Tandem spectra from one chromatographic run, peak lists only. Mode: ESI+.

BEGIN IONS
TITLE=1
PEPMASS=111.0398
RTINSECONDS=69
100.129 210
88.022 999
77.998 999
74.975 894
END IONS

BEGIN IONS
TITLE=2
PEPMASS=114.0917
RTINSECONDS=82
114.091 999
84.961 124
END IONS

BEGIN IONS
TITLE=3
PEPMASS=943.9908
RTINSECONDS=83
943.993 999
881.912 97
852.427 125
768.994 111
727.946 180
632.909 166
565.801 139
501.155 187
498.501 180
183.072 180
END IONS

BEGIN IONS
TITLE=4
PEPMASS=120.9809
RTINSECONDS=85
120.981 233
102.972 646
85.008 258
84.958 999
END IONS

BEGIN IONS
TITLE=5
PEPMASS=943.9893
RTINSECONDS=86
943.990 999
932.484 105
784.647 149
758.664 105
737.633 174
728.548 205
694.594 118
680.786 168
546.961 87
425.487 174
END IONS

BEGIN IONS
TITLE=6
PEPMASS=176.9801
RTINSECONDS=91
159.956 905
158.971 749
149.994 999
141.956 780
END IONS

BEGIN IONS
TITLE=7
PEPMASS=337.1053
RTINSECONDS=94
277.944 999
252.919 470
188.034 176
END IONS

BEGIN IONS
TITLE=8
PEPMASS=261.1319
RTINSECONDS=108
261.132 999
243.097 100
223.944 125
216.052 58
166.036 80
163.872 19
END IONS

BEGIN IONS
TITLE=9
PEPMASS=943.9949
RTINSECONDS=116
943.989 999
882.019 71
870.406 67
836.720 71
819.175 83
689.905 75
675.171 75
674.917 106
427.153 71
399.154 79
END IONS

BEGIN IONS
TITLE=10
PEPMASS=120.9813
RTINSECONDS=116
102.970 169
84.959 999
END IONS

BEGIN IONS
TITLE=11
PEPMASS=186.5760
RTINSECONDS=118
185.029 239
184.081 413
166.063 801
164.995 248
160.031 314
157.057 999
152.050 231
148.052 347
89.963 239
83.085 405
END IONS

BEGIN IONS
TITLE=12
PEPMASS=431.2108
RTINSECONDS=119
415.118 114
329.113 173
275.160 501
258.152 110
257.150 999
219.065 165
201.054 255
183.043 249
129.065 129
111.080 243
END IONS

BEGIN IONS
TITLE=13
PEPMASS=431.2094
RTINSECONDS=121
329.110 202
276.156 142
275.162 516
269.082 130
257.149 999
221.086 136
219.064 178
147.071 122
129.064 208
111.080 243
END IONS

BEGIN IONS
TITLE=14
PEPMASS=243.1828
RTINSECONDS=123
243.183 999
184.165 80
128.109 69
124.123 77
123.122 66
103.093 66
103.085 110
102.092 422
95.084 75
86.096 83
END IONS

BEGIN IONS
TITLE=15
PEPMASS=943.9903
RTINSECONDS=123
944.000 999
940.413 357
887.564 285
811.856 214
746.150 223
728.742 259
715.204 259
682.440 214
600.266 348
151.999 312
END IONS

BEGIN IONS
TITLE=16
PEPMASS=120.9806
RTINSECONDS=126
104.010 185
102.970 684
84.977 222
84.961 999
END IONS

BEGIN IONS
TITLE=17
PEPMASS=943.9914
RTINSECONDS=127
943.997 999
934.469 61
925.160 57
739.312 80
738.819 61
596.744 104
505.830 127
442.061 28
411.184 113
300.105 122
END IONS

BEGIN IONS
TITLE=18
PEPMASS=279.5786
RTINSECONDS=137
277.081 477
268.072 999
253.059 268
241.068 343
232.066 440
226.032 358
185.076 328
179.034 253
171.967 298
98.976 231
END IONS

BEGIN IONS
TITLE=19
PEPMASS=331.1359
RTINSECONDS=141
331.135 999
313.174 122
310.067 147
285.070 177
283.157 96
252.906 92
223.200 96
193.139 118
163.098 81
100.121 107
END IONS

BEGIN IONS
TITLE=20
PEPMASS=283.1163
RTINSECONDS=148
283.115 999
266.107 248
265.260 152
265.138 296
263.909 176
248.238 160
233.062 248
227.892 200
223.125 128
126.057 168
END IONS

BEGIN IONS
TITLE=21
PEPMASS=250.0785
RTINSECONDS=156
250.079 999
233.120 268
208.063 277
207.016 339
193.064 375
186.043 401
184.942 375
158.996 294
157.101 303
87.046 259
END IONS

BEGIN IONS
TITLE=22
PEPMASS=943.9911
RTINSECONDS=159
943.992 999
884.447 230
809.974 182
662.830 154
650.166 224
613.083 251
494.960 217
301.107 189
292.928 230
168.100 175
END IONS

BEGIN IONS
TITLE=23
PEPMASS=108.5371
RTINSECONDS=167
98.511 999
97.516 287
90.523 407
89.505 157
END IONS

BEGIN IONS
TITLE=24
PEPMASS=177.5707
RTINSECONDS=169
166.063 417
160.033 202
157.057 229
148.054 215
142.023 344
134.062 183
131.042 197
125.050 183
124.008 225
111.081 999
END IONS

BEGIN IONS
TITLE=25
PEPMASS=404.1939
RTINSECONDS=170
287.127 265
269.115 525
258.147 388
257.149 999
251.104 322
220.077 265
210.080 256
129.066 705
112.083 251
111.081 895
END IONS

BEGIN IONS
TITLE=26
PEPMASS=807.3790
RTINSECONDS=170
552.240 737
551.746 321
551.237 999
463.259 532
446.228 467
379.184 445
279.131 306
269.117 306
251.102 335
228.088 321
END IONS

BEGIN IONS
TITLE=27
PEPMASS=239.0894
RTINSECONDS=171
239.090 999
223.123 50
222.118 52
220.891 36
206.143 50
206.040 48
151.067 42
111.088 38
105.040 62
101.060 64
END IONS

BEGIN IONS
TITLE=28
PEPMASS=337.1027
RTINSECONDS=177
337.102 999
320.897 196
309.965 265
302.902 171
261.153 196
254.998 179
253.046 213
206.057 299
185.052 256
166.087 196
END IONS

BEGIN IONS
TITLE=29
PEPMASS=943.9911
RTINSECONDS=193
943.989 999
917.138 162
859.623 173
822.787 141
684.351 146
647.811 146
547.236 131
538.268 136
503.016 162
440.258 183
END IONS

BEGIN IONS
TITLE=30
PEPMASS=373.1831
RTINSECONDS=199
373.185 999
371.670 71
371.325 76
371.167 106
351.940 87
349.423 95
343.057 73
313.192 87
246.953 84
133.070 84
END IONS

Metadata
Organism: Homo sapiens
Acquired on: maXis
Time: Week 7
Method: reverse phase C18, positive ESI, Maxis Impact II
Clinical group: healthy
Material: skin swab, armpit
Dataset: Lululemon clothes study
MassIVE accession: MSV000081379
